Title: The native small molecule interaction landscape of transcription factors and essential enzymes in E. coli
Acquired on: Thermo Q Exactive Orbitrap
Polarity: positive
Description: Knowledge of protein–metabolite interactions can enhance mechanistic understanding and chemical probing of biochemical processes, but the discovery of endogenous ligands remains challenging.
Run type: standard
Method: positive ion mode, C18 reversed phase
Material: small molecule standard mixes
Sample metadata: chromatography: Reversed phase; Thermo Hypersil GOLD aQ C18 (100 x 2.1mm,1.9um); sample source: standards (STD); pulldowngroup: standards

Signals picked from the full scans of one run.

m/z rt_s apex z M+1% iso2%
291.159 293 2.1e4 - - -
293.209 294 2.3e5 1 16 -
285.243 294 2.2e5 - - -
301.237 294 1.0e5 - - -
301.252 294 9.3e4 - - -
315.253 294 8.7e4 - - -
273.185 294 6.8e4 - - -
339.252 294 6.6e4 - - -
225.222 294 5.4e4 - - -
359.152 294 5.4e4 - - -
318.241 294 5.3e4 - - -
341.142 294 4.7e4 - - -
371.188 294 3.5e4 - - -
343.158 294 3.2e4 - - -
327.200 294 2.6e4 - - -
280.264 295 1.9e5 1 20 -
209.190 295 8.2e4 - - -
394.256 295 5.4e4 - - -
245.226 295 4.2e4 - - -
320.256 295 3.6e4 - - -
319.263 295 3.6e4 - - -
395.260 295 3.0e4 - - -
299.062 296 2.5e5 - - -
297.083 296 2.0e5 - - -
372.275 296 8.6e4 - - -
411.094 296 8.3e4 - - -
281.052 296 7.9e4 - - -
237.960 296 6.0e4 - - -
300.061 296 4.9e4 - - -
177.164 296 4.5e4 - - -
299.163 296 4.4e4 - - -
241.038 296 4.3e4 - - -
313.078 296 4.1e4 - - -
271.275 296 4.0e4 - - -
227.022 296 3.5e4 - - -
301.059 296 3.0e4 - - -
387.274 296 2.9e4 - - -
481.818 296 2.4e4 - - -
395.241 297 1.4e5 - - -
355.249 297 9.2e4 - - -
